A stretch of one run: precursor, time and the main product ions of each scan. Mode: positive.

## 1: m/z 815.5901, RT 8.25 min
m/z & intensity \\
86.0979 & 327 \\
125.0003 & 812 \\
184.0734 & 10000 \\
184.8497 & 356 \\
184.9632 & 819 \\
185.0690 & 278 \\
185.1687 & 334 \\
797.6846 & 2390 \\
813.0813 & 1424 \\

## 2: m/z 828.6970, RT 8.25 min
m/z & intensity \\
184.0736 & 1935 \\
264.2674 & 750 \\
618.6148 & 312 \\
630.6119 & 1748 \\
632.6295 & 247 \\
648.6232 & 2047 \\
666.6437 & 196 \\
810.6752 & 5103 \\
815.6891 & 194 \\
828.6872 & 10000 \\

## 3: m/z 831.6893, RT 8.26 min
m/z & intensity \\
184.0726 & 729 \\
633.6299 & 363 \\
651.6419 & 1063 \\
668.6461 & 384 \\
669.6479 & 1807 \\
773.5838 & 249 \\
773.6312 & 422 \\
813.6899 & 1191 \\
825.6501 & 255 \\
831.6829 & 10000 \\

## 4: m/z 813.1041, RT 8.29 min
m/z & intensity \\
184.0731 & 10000 \\
628.5219 & 522 \\
787.6373 & 1000 \\
788.5978 & 709 \\
788.6216 & 375 \\
795.6854 & 419 \\
808.5790 & 507 \\
809.6392 & 1545 \\
810.6009 & 508 \\
810.6468 & 592 \\

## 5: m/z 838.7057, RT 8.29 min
m/z & intensity \\
654.6126 & 998 \\
655.6173 & 4824 \\
778.6033 & 1208 \\
779.6081 & 10000 \\
835.9831 & 351 \\

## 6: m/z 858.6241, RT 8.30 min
m/z & intensity \\
184.0735 & 9423 \\
385.2711 & 10000 \\
474.3736 & 8845 \\
717.6082 & 2364 \\
717.6327 & 2400 \\
800.6242 & 3184 \\
800.6608 & 5144 \\
816.7047 & 2510 \\
837.6644 & 3703 \\
838.6743 & 5341 \\

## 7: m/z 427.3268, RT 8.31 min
m/z & intensity \\
118.9180 & 387 \\
162.9463 & 1436 \\
184.0760 & 292 \\
222.0212 & 650 \\
232.9879 & 533 \\
264.2682 & 1305 \\
410.2990 & 269 \\
410.4012 & 269 \\
418.3203 & 2263 \\
427.3286 & 10000 \\

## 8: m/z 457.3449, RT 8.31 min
m/z & intensity \\
162.9484 & 950 \\
232.9809 & 909 \\
264.2684 & 1204 \\
314.9866 & 929 \\
396.9839 & 1404 \\
418.3216 & 1785 \\
418.8241 & 555 \\
427.3269 & 10000 \\
427.8300 & 1469 \\
436.3288 & 573 \\

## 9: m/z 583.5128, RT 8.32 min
m/z & intensity \\
116.9674 & 1313 \\
134.9791 & 717 \\
195.0363 & 10000 \\
371.0537 & 7671 \\
371.0826 & 859 \\
389.0617 & 3401 \\
389.0764 & 676 \\
565.0599 & 1421 \\
565.1030 & 815 \\
565.5140 & 2283 \\

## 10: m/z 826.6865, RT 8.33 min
m/z & intensity \\
184.0740 & 3079 \\
654.6106 & 1552 \\
778.6020 & 3269 \\
779.6049 & 374 \\
815.6967 & 10000 \\
816.7015 & 1353 \\

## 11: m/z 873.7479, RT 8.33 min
m/z & intensity \\
184.0740 & 1716 \\
815.6962 & 10000 \\
873.7462 & 1387 \\

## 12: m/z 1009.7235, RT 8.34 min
m/z & intensity \\
184.0736 & 1382 \\
815.6970 & 10000 \\
1009.7225 & 2683 \\

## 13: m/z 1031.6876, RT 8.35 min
m/z & intensity \\
308.2935 & 243 \\
654.6144 & 299 \\
778.6031 & 1091 \\
837.6774 & 10000 \\
1014.7657 & 644 \\
1031.7025 & 1871 \\

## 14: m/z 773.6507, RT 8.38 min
m/z & intensity \\
184.0733 & 781 \\
264.2673 & 340 \\
392.3889 & 247 \\
398.3307 & 118 \\
614.6202 & 2167 \\
632.6307 & 5835 \\
712.5930 & 154 \\
755.6401 & 857 \\
773.6447 & 10000 \\

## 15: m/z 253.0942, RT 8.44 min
m/z & intensity \\
59.0638 & 4463 \\
88.9378 & 286 \\
114.9529 & 295 \\
116.9691 & 7856 \\
134.9789 & 676 \\
152.9889 & 292 \\
195.0371 & 10000 \\
253.0910 & 1001 \\

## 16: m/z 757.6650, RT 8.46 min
m/z & intensity \\
59.0626 & 734 \\
184.0738 & 833 \\
282.2796 & 416 \\
323.2240 & 425 \\
324.2282 & 391 \\
635.4871 & 411 \\
636.4949 & 569 \\
637.4951 & 2690 \\
696.5104 & 1221 \\
697.5148 & 10000 \\

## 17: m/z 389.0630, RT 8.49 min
m/z & intensity \\
116.9688 & 2854 \\
134.9788 & 452 \\
152.9877 & 223 \\
195.0365 & 10000 \\
371.0543 & 1854 \\
389.0638 & 705 \\

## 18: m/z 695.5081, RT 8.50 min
m/z & intensity \\
295.1919 & 1207 \\
313.2060 & 188 \\
323.2259 & 2107 \\
341.2343 & 379 \\
351.2190 & 157 \\
379.2567 & 212 \\
575.4689 & 136 \\
580.5348 & 3379 \\
635.4877 & 4907 \\
695.5106 & 10000 \\

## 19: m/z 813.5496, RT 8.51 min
m/z & intensity \\
184.0729 & 4886 \\
217.0173 & 6922 \\
619.5241 & 10000 \\
633.6332 & 346 \\
795.6830 & 807 \\
813.5388 & 1504 \\

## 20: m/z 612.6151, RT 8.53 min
m/z & intensity \\
264.2679 & 3687 \\
313.2730 & 5308 \\
339.2878 & 4470 \\
341.3057 & 274 \\
457.0148 & 208 \\
577.5146 & 10000 \\
579.5317 & 487 \\
595.5261 & 891 \\
595.5702 & 538 \\

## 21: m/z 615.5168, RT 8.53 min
m/z & intensity \\
313.2736 & 1483 \\
314.2771 & 1492 \\
341.3049 & 1460 \\
342.3087 & 1760 \\
578.6793 & 315 \\
579.5323 & 838 \\
580.5333 & 10000 \\
581.9078 & 256 \\
582.1141 & 763 \\
598.5455 & 517 \\

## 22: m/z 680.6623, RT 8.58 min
m/z & intensity \\
59.0634 & 1572 \\
407.3208 & 248 \\
439.2052 & 269 \\
495.2657 & 1114 \\
551.3276 & 1154 \\
575.5030 & 292 \\
604.5984 & 558 \\
607.3906 & 1338 \\
663.4506 & 4563 \\
680.6599 & 10000 \\

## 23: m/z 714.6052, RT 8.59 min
m/z & intensity \\
161.1341 & 569 \\
341.3091 & 1119 \\
367.3331 & 359 \\
369.3517 & 9365 \\
413.3216 & 851 \\
551.4969 & 381 \\
646.5507 & 388 \\
679.5809 & 1783 \\
697.6036 & 1372 \\
714.5972 & 10000 \\

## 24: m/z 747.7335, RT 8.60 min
m/z & intensity \\
262.2513 & 1359 \\
264.2678 & 666 \\
280.2622 & 226 \\
612.6043 & 732 \\
630.6124 & 10000 \\
648.6287 & 2639 \\
747.7333 & 1868 \\

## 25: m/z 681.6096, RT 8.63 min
m/z & intensity \\
59.0634 & 3083 \\
495.2642 & 104 \\
496.2679 & 314 \\
551.3269 & 72 \\
552.3339 & 342 \\
576.5038 & 65 \\
608.3910 & 480 \\
664.4574 & 1874 \\
681.6121 & 10000 \\

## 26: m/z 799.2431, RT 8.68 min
m/z & intensity \\
217.0179 & 5825 \\
393.0344 & 318 \\
411.0460 & 10000 \\
587.0554 & 610 \\
605.0709 & 2986 \\
799.2441 & 856 \\

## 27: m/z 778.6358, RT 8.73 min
m/z & intensity \\
221.0484 & 663 \\
237.0437 & 363 \\
473.3290 & 854 \\
491.3428 & 418 \\
633.5362 & 524 \\
718.4921 & 347 \\
718.6226 & 266 \\
743.6207 & 3616 \\
761.6320 & 767 \\
778.6395 & 10000 \\

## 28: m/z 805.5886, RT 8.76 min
m/z & intensity \\
184.0738 & 5095 \\
195.0382 & 10000 \\
341.3042 & 1073 \\
342.3105 & 1211 \\
359.3125 & 2573 \\
361.3207 & 1630 \\
429.2541 & 1844 \\
430.2617 & 1966 \\
745.5266 & 1725 \\
746.4776 & 1048 \\

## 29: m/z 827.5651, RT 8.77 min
m/z & intensity \\
184.0743 & 2874 \\
217.0180 & 4865 \\
633.5425 & 8856 \\
767.5934 & 514 \\
768.5876 & 674 \\
768.6006 & 429 \\
769.6339 & 858 \\
809.6585 & 528 \\
810.6588 & 617 \\
827.5708 & 10000 \\

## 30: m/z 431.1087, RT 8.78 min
m/z & intensity \\
116.9682 & 1740 \\
134.9778 & 350 \\
195.0354 & 6963 \\
237.0825 & 10000 \\
431.1141 & 853 \\

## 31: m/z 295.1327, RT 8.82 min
m/z & intensity \\
116.9683 & 5122 \\
134.9786 & 806 \\
152.9901 & 241 \\
195.0362 & 10000 \\
196.0414 & 615 \\
237.0835 & 9839 \\

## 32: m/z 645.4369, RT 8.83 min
m/z & intensity \\
341.3053 & 1412 \\
342.3087 & 3596 \\
343.3115 & 4009 \\
344.3137 & 1836 \\
608.5727 & 608 \\
609.5723 & 903 \\
610.5718 & 10000 \\
628.5823 & 516 \\
645.4410 & 5747 \\

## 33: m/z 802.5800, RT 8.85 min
m/z & intensity \\
184.0744 & 2778 \\
185.0766 & 463 \\
267.2699 & 945 \\
341.3055 & 5688 \\
359.3160 & 7052 \\
427.2522 & 10000 \\
483.3841 & 1868 \\
767.5517 & 464 \\
785.5549 & 1311 \\
802.5825 & 2107 \\

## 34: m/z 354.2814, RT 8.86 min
m/z & intensity \\
59.0518 & 1598 \\
87.0465 & 673 \\
101.1029 & 515 \\
103.0767 & 5298 \\
107.0682 & 568 \\
175.1366 & 3567 \\
273.2486 & 605 \\
337.1833 & 537 \\
337.2618 & 537 \\
354.2819 & 10000 \\

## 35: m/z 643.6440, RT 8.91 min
m/z & intensity \\
341.3028 & 4426 \\
342.3065 & 4678 \\
606.6218 & 707 \\
607.5632 & 1484 \\
608.5628 & 10000 \\
609.6031 & 1188 \\
609.9688 & 954 \\
610.1795 & 1771 \\
610.3713 & 1605 \\
610.5584 & 1131 \\

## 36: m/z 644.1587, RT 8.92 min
m/z & intensity \\
341.3042 & 2952 \\
342.3083 & 3674 \\
343.3110 & 741 \\
606.6146 & 253 \\
607.5637 & 643 \\
608.5640 & 10000 \\
609.5697 & 7749 \\
626.5739 & 349 \\
627.5762 & 212 \\

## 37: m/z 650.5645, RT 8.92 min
m/z & intensity \\
252.2689 & 645 \\
264.2683 & 5640 \\
282.2787 & 1116 \\
368.3867 & 236 \\
602.6166 & 510 \\
614.6200 & 1765 \\
632.6295 & 10000 \\
650.5634 & 1399 \\

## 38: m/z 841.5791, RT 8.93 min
m/z & intensity \\
184.0719 & 229 \\
217.0173 & 5869 \\
647.5527 & 10000 \\
841.5797 & 6968 \\

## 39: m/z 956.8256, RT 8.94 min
m/z & intensity \\
323.2246 & 189 \\
445.3611 & 176 \\
607.5715 & 119 \\
608.5819 & 195 \\
644.5462 & 4648 \\
645.0535 & 504 \\
762.5754 & 363 \\
921.7618 & 133 \\
947.7805 & 189 \\
956.8269 & 10000 \\

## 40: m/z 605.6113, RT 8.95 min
m/z & intensity \\
195.0398 & 1349 \\
217.0163 & 10000 \\
217.0377 & 1748 \\
218.0156 & 2037 \\
411.0315 & 1566 \\
411.0458 & 4812 \\
411.0636 & 2015 \\
412.0448 & 4873 \\
412.0610 & 1569 \\
605.6159 & 1358 \\

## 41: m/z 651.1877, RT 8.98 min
m/z & intensity \\
252.2690 & 600 \\
264.2694 & 6108 \\
265.2727 & 2522 \\
282.2797 & 981 \\
283.2825 & 393 \\
603.6259 & 317 \\
614.6202 & 695 \\
615.6240 & 1370 \\
632.6323 & 5410 \\
633.6362 & 10000 \\

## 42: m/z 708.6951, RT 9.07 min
m/z & intensity \\
59.0634 & 1102 \\
409.3354 & 908 \\
435.3374 & 321 \\
437.3581 & 270 \\
549.4865 & 1340 \\
593.5237 & 361 \\
603.5308 & 622 \\
648.5585 & 450 \\
673.6016 & 232 \\
708.6938 & 10000 \\

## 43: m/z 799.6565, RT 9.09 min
m/z & intensity \\
59.0626 & 274 \\
184.0730 & 799 \\
217.0178 & 3794 \\
218.0220 & 559 \\
411.0464 & 5073 \\
412.0512 & 1672 \\
605.0753 & 1360 \\
606.0771 & 944 \\
700.5936 & 331 \\
799.6547 & 10000 \\

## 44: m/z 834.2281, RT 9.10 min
m/z & intensity \\
184.0742 & 269 \\
195.0367 & 436 \\
221.0842 & 284 \\
281.0502 & 348 \\
282.0559 & 198 \\
355.0715 & 1069 \\
356.0699 & 580 \\
357.0677 & 721 \\
505.1085 & 194 \\
834.2345 & 10000 \\

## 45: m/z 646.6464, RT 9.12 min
m/z & intensity \\
264.2684 & 1517 \\
278.2838 & 1750 \\
282.2800 & 227 \\
292.2991 & 313 \\
296.2946 & 284 \\
370.3534 & 223 \\
453.0932 & 226 \\
611.5757 & 732 \\
628.6353 & 593 \\
646.6432 & 10000 \\

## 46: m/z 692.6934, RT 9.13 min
m/z & intensity \\
59.0630 & 1057 \\
264.2653 & 325 \\
278.2847 & 234 \\
577.5045 & 262 \\
595.2274 & 240 \\
632.5819 & 256 \\
634.6538 & 541 \\
657.5867 & 252 \\
674.6833 & 279 \\
692.6967 & 10000 \\

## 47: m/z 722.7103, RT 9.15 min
m/z & intensity \\
59.0634 & 1231 \\
264.2681 & 91 \\
369.3506 & 582 \\
607.5654 & 237 \\
623.6478 & 196 \\
646.6483 & 358 \\
664.6528 & 102 \\
704.6960 & 166 \\
705.4904 & 152 \\
722.7104 & 10000 \\

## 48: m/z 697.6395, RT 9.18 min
m/z & intensity \\
59.0627 & 1223 \\
339.2906 & 534 \\
369.3552 & 393 \\
370.3506 & 659 \\
580.5334 & 892 \\
582.5399 & 2827 \\
679.6712 & 1886 \\
680.4213 & 317 \\
680.6201 & 547 \\
697.6357 & 10000 \\

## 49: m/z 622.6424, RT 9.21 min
m/z & intensity \\
195.0380 & 155 \\
264.2697 & 153 \\
268.2997 & 1643 \\
286.3072 & 250 \\
311.2990 & 155 \\
340.3553 & 181 \\
354.3712 & 525 \\
371.0537 & 941 \\
604.6343 & 2345 \\
622.6434 & 10000 \\

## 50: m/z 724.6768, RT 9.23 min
m/z & intensity \\
59.0631 & 4113 \\
100.1132 & 10000 \\
323.2202 & 2197 \\
324.2236 & 705 \\
324.2314 & 983 \\
425.3836 & 808 \\
664.5244 & 5109 \\
664.6583 & 796 \\
689.5043 & 1122 \\
689.6230 & 1325 \\

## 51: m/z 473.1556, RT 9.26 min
m/z & intensity \\
116.9688 & 1847 \\
152.9878 & 638 \\
195.0348 & 10000 \\
237.0825 & 7974 \\
279.0896 & 3237 \\
279.1537 & 431 \\
390.9987 & 382 \\
412.9534 & 437 \\
413.0337 & 349 \\
473.1603 & 1536 \\

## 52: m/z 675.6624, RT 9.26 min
m/z & intensity \\
360.3507 & 3972 \\
638.5774 & 426 \\
640.6223 & 10000 \\
641.6906 & 505 \\
642.0652 & 525 \\
642.2830 & 1087 \\
642.4797 & 580 \\
642.6687 & 503 \\
658.6338 & 573 \\
675.6549 & 751 \\

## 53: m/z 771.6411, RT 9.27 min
m/z & intensity \\
184.0754 & 1751 \\
352.2146 & 5810 \\
360.3608 & 1931 \\
431.2799 & 6860 \\
491.3186 & 1301 \\
640.6216 & 1259 \\
640.6481 & 3903 \\
689.5736 & 1644 \\
711.5574 & 10000 \\
753.5394 & 2532 \\

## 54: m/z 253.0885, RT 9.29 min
m/z & intensity \\
59.0636 & 4822 \\
88.9384 & 352 \\
114.9520 & 246 \\
116.9689 & 7974 \\
134.9785 & 709 \\
152.9897 & 265 \\
195.0369 & 10000 \\
253.0898 & 1054 \\

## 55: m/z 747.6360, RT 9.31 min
m/z & intensity \\
59.0637 & 793 \\
88.0768 & 1210 \\
89.0781 & 340 \\
184.0756 & 737 \\
640.6260 & 803 \\
640.6799 & 365 \\
641.6254 & 1956 \\
681.6074 & 865 \\
687.5966 & 681 \\
747.6298 & 10000 \\

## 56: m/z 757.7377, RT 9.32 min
m/z & intensity \\
83.0878 & 263 \\
100.1132 & 3838 \\
337.2425 & 633 \\
338.2460 & 501 \\
355.2518 & 126 \\
356.2528 & 126 \\
675.5856 & 3052 \\
696.5898 & 153 \\
697.5838 & 2335 \\
757.7408 & 10000 \\

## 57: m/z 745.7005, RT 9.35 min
m/z & intensity \\
70.0690 & 180 \\
88.0776 & 2727 \\
184.0728 & 148 \\
370.3561 & 61 \\
575.5034 & 75 \\
604.5383 & 232 \\
663.5683 & 81 \\
676.5942 & 123 \\
687.5724 & 82 \\
745.7023 & 10000 \\

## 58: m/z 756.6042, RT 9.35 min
m/z & intensity \\
100.1127 & 166 \\
184.0740 & 284 \\
337.2405 & 1825 \\
355.2506 & 334 \\
397.2944 & 209 \\
483.3921 & 161 \\
633.5400 & 118 \\
696.5814 & 3264 \\
739.5953 & 176 \\
756.5988 & 10000 \\

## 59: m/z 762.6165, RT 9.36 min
m/z & intensity \\
184.0749 & 311 \\
463.3765 & 906 \\
465.3898 & 1360 \\
491.4025 & 579 \\
547.4706 & 316 \\
573.4854 & 551 \\
601.5182 & 1060 \\
680.6160 & 10000 \\
702.6019 & 642 \\
745.6321 & 328 \\

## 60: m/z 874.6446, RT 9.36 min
m/z & intensity \\
195.0379 & 228 \\
217.0188 & 4651 \\
575.4928 & 235 \\
601.5138 & 261 \\
680.6164 & 9429 \\
874.6416 & 10000 \\

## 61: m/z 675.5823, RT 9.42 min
m/z & intensity \\
360.3498 & 1794 \\
640.6264 & 10000 \\
675.5854 & 2274 \\

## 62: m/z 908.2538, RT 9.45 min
m/z & intensity \\
337.2654 & 926 \\
355.0706 & 730 \\
430.0942 & 895 \\
597.4855 & 7469 \\
599.4745 & 781 \\
599.5058 & 2172 \\
613.4765 & 885 \\
891.6927 & 1042 \\
891.7129 & 2489 \\
908.2574 & 10000 \\

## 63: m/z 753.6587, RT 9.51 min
m/z & intensity \\
59.0632 & 1433 \\
195.0319 & 80 \\
368.3443 & 110 \\
369.3316 & 83 \\
369.3470 & 291 \\
370.3554 & 332 \\
393.3010 & 114 \\
531.4415 & 133 \\
736.6385 & 234 \\
753.6663 & 10000 \\

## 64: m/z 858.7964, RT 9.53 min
m/z & intensity \\
184.0734 & 1121 \\
195.0367 & 3570 \\
339.2874 & 1053 \\
547.4717 & 10000 \\
549.4852 & 9413 \\
575.4940 & 2733 \\
599.5007 & 9305 \\
601.5164 & 2429 \\
793.5549 & 1639 \\
841.6927 & 3168 \\

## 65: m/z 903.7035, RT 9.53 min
m/z & intensity \\
59.0619 & 1478 \\
602.5262 & 1426 \\
603.5220 & 3150 \\
603.5474 & 1378 \\
604.4824 & 1280 \\
604.5342 & 10000 \\
605.5315 & 1479 \\
606.5401 & 2221 \\
709.5574 & 4430 \\
843.6389 & 1746 \\

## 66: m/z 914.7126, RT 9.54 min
m/z & intensity \\
595.4744 & 600 \\
601.5118 & 178 \\
603.5342 & 668 \\
615.4942 & 1151 \\
617.5123 & 242 \\
619.4724 & 348 \\
621.4807 & 262 \\
879.7580 & 185 \\
897.7503 & 1313 \\
914.7141 & 10000 \\

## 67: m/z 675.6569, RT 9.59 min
m/z & intensity \\
360.3521 & 1576 \\
640.6268 & 10000 \\
658.6398 & 213 \\
675.6658 & 621 \\

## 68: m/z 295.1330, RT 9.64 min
m/z & intensity \\
116.9686 & 5503 \\
134.9779 & 737 \\
152.9916 & 233 \\
195.0367 & 9629 \\
196.0417 & 531 \\
237.0835 & 10000 \\

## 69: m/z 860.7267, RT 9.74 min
m/z & intensity \\
549.4849 & 6606 \\
573.4838 & 346 \\
575.4984 & 460 \\
577.5183 & 508 \\
587.4601 & 203 \\
601.5128 & 1212 \\
603.5338 & 596 \\
843.6994 & 1198 \\
860.7263 & 10000 \\

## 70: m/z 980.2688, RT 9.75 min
m/z & intensity \\
281.0521 & 388 \\
341.0214 & 377 \\
355.0670 & 1000 \\
429.0900 & 1100 \\
503.0950 & 511 \\
503.1193 & 418 \\
786.5736 & 433 \\
786.6132 & 334 \\
963.7100 & 634 \\
980.2744 & 10000 \\

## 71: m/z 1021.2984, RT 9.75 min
m/z & intensity \\
59.0634 & 5144 \\
59.0720 & 890 \\
195.0407 & 5934 \\
196.0434 & 541 \\
827.7645 & 10000 \\
837.7621 & 3354 \\
871.6568 & 4562 \\
936.7077 & 2364 \\
961.5121 & 4789 \\

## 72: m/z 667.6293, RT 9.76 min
m/z & intensity \\
59.0622 & 2487 \\
243.2085 & 544 \\
368.3373 & 1562 \\
369.3461 & 2195 \\
370.3499 & 2908 \\
608.6375 & 574 \\
632.4374 & 292 \\
632.6274 & 439 \\
650.6230 & 890 \\
667.6325 & 10000 \\

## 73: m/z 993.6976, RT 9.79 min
m/z & intensity \\
195.0357 & 10000 \\
648.5117 & 2158 \\
671.4706 & 1143 \\
672.4981 & 1080 \\
673.5224 & 1399 \\
674.5053 & 1718 \\
697.5185 & 1295 \\
698.5135 & 1036 \\
976.7410 & 843 \\
993.6985 & 9329 \\

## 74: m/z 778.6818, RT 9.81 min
m/z & intensity \\
221.0461 & 516 \\
473.3302 & 692 \\
479.4095 & 580 \\
507.4391 & 1763 \\
521.4550 & 1295 \\
522.5195 & 912 \\
535.4714 & 1031 \\
577.5159 & 1447 \\
743.6179 & 2839 \\
778.6846 & 10000 \\

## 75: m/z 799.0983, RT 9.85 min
m/z & intensity \\
217.0181 & 5850 \\
393.0360 & 329 \\
411.0465 & 10000 \\
587.0577 & 403 \\
605.0687 & 3860 \\
799.0988 & 1731 \\

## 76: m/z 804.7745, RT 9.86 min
m/z & intensity \\
505.4200 & 577 \\
507.4394 & 599 \\
522.5233 & 2605 \\
533.4564 & 1143 \\
540.5326 & 984 \\
547.4720 & 1140 \\
575.5005 & 513 \\
603.5312 & 1165 \\
786.7614 & 1155 \\
804.7653 & 10000 \\

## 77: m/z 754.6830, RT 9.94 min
m/z & intensity \\
239.2364 & 139 \\
467.4092 & 400 \\
481.4205 & 2664 \\
495.4380 & 3071 \\
509.4517 & 4717 \\
523.4708 & 1729 \\
537.4855 & 1531 \\
551.5010 & 414 \\
565.5153 & 151 \\
754.6828 & 10000 \\

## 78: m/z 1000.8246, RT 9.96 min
m/z & intensity \\
100.1135 & 576 \\
285.1682 & 472 \\
431.3637 & 145 \\
625.4651 & 5654 \\
649.5219 & 186 \\
806.5587 & 170 \\
915.6693 & 344 \\
915.7081 & 151 \\
933.6074 & 142 \\
1000.8202 & 10000 \\

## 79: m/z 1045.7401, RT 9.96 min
m/z & intensity \\
116.9683 & 568 \\
195.0368 & 10000 \\
849.6945 & 340 \\
850.6748 & 496 \\
851.6849 & 1941 \\
851.7375 & 264 \\
899.7025 & 497 \\
900.6970 & 547 \\
985.7017 & 308 \\
1045.7395 & 9121 \\

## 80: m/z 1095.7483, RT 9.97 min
m/z & intensity \\
195.0358 & 6230 \\
849.6720 & 539 \\
849.7073 & 328 \\
899.7241 & 362 \\
900.7070 & 1440 \\
900.7520 & 558 \\
901.7144 & 9082 \\
1035.6481 & 414 \\
1051.6107 & 313 \\
1095.7516 & 10000 \\

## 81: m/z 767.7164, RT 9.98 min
m/z & intensity \\
59.0628 & 5998 \\
493.4116 & 4171 \\
494.4243 & 6626 \\
496.4375 & 5603 \\
522.4508 & 4910 \\
524.4727 & 4110 \\
552.5056 & 10000 \\
580.5382 & 4393 \\
691.6473 & 5269 \\
749.7628 & 3586 \\

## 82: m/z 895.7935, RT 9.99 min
m/z & intensity \\
573.4851 & 1917 \\
574.4886 & 3242 \\
596.4719 & 2113 \\
597.4848 & 2914 \\
598.4883 & 5528 \\
599.5000 & 5763 \\
600.5029 & 10000 \\
602.5187 & 1600 \\
624.5029 & 1363 \\
878.7244 & 5625 \\

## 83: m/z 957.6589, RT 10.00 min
m/z & intensity \\
195.0374 & 688 \\
599.5055 & 852 \\
623.4917 & 1429 \\
647.4964 & 341 \\
875.7015 & 3782 \\
899.6995 & 5630 \\
913.6874 & 364 \\
939.8362 & 774 \\
944.7614 & 494 \\
957.6623 & 10000 \\

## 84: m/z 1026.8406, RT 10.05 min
m/z & intensity \\
100.1138 & 384 \\
184.0722 & 477 \\
195.0302 & 169 \\
195.0413 & 146 \\
649.5364 & 150 \\
770.6583 & 109 \\
875.6788 & 261 \\
875.7194 & 145 \\
966.6617 & 122 \\
1026.8436 & 10000 \\

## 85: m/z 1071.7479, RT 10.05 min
m/z & intensity \\
116.9685 & 493 \\
195.0365 & 8848 \\
875.7037 & 221 \\
876.7081 & 897 \\
877.7034 & 5088 \\
1071.7485 & 10000 \\

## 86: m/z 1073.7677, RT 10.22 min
m/z & intensity \\
116.9684 & 577 \\
195.0361 & 10000 \\
878.7222 & 653 \\
879.7269 & 3345 \\
1073.7626 & 9922 \\

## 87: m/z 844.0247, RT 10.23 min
m/z & intensity \\
544.5251 & 2160 \\
544.5482 & 3363 \\
546.5499 & 7788 \\
547.4651 & 4764 \\
549.4933 & 3472 \\
571.4694 & 2212 \\
573.4758 & 7093 \\
577.4979 & 4449 \\
786.5753 & 2077 \\
826.7891 & 10000 \\

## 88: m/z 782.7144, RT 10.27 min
m/z & intensity \\
184.0742 & 3434 \\
395.0726 & 316 \\
495.4378 & 958 \\
509.4551 & 5206 \\
523.4720 & 4641 \\
537.4880 & 3716 \\
551.5030 & 672 \\
565.5177 & 683 \\
607.5671 & 380 \\
782.7197 & 10000 \\

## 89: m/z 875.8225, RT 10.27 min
m/z & intensity \\
575.4963 & 4370 \\
576.5030 & 7951 \\
577.5087 & 10000 \\
578.5126 & 8262 \\
600.5051 & 3391 \\
601.5092 & 7001 \\
602.5131 & 6896 \\
603.5228 & 2340 \\
604.5270 & 2108 \\
858.7502 & 6764 \\

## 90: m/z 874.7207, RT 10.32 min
m/z & intensity \\
574.4885 & 4805 \\
575.4943 & 7273 \\
576.5038 & 7701 \\
577.5092 & 10000 \\
578.5193 & 9624 \\
579.5224 & 9565 \\
599.5020 & 2448 \\
600.5045 & 7782 \\
601.5082 & 9204 \\
857.7452 & 6923 \\

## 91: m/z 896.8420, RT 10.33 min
m/z & intensity \\
311.2377 & 633 \\
313.2739 & 660 \\
551.5016 & 10000 \\
575.5008 & 2025 \\
577.5118 & 1574 \\
597.4836 & 1155 \\
599.4999 & 1893 \\
601.5176 & 1635 \\
623.5015 & 5338 \\
879.7393 & 2707 \\

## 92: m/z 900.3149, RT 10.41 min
m/z & intensity \\
577.5179 & 5294 \\
578.5211 & 10000 \\
579.5221 & 3151 \\
599.4984 & 1799 \\
600.5018 & 3562 \\
601.5125 & 2853 \\
603.5294 & 2057 \\
604.5348 & 2692 \\
626.5190 & 3388 \\
882.7549 & 2271 \\

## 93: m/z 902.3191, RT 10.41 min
m/z & intensity \\
578.5174 & 2872 \\
579.5188 & 3623 \\
580.5291 & 2795 \\
597.8615 & 5989 \\
601.5129 & 3764 \\
602.5182 & 6313 \\
603.5246 & 3755 \\
604.5400 & 2990 \\
613.8876 & 3150 \\
902.3175 & 10000 \\

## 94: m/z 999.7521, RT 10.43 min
m/z & intensity \\
100.1126 & 1100 \\
195.0358 & 10000 \\
575.5034 & 414 \\
575.5161 & 388 \\
601.5192 & 397 \\
651.5207 & 523 \\
879.7500 & 406 \\
939.7479 & 1048 \\
957.7270 & 390 \\
982.7014 & 429 \\

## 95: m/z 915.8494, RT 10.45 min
m/z & intensity \\
59.0641 & 2769 \\
609.8661 & 262 \\
610.8707 & 3164 \\
611.8770 & 10000 \\
612.8831 & 8477 \\
613.8884 & 3455 \\
614.8914 & 391 \\
912.8633 & 232 \\

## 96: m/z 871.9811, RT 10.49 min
m/z & intensity \\
250.2497 & 1140 \\
572.5713 & 10000 \\
573.4828 & 2338 \\
574.4923 & 1488 \\
575.5121 & 2372 \\
597.4819 & 1107 \\
598.5892 & 2272 \\
600.5978 & 1318 \\
854.8079 & 2370 \\
854.8505 & 1163 \\

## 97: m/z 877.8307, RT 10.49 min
m/z & intensity \\
575.4979 & 1518 \\
576.5041 & 4953 \\
577.5085 & 9238 \\
578.5139 & 10000 \\
579.5223 & 7528 \\
580.5260 & 6067 \\
602.5204 & 4539 \\
603.5236 & 8789 \\
604.5267 & 7968 \\
860.7655 & 2754 \\

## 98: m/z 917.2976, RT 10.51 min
m/z & intensity \\
610.9047 & 368 \\
611.8777 & 2145 \\
612.8809 & 10000 \\
613.8875 & 7490 \\
614.8934 & 1351 \\
914.3960 & 375 \\

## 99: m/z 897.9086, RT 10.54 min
m/z & intensity \\
576.4951 & 1658 \\
577.5140 & 1320 \\
598.5873 & 7724 \\
599.5011 & 1796 \\
600.5000 & 4075 \\
600.6036 & 10000 \\
601.5198 & 1327 \\
602.5280 & 2245 \\
880.7458 & 2138 \\
880.8555 & 3483 \\

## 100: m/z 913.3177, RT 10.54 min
m/z & intensity \\
591.5300 & 558 \\
608.8563 & 2922 \\
609.8636 & 3191 \\
610.8704 & 2622 \\
611.8766 & 1869 \\
612.8778 & 1107 \\
613.8885 & 454 \\
894.8539 & 1125 \\
895.8638 & 778 \\
913.3177 & 10000 \\

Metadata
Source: Homo sapiens
Clinical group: healthy control
Material: fasted plasma
Method: positive mode QTOF
Project: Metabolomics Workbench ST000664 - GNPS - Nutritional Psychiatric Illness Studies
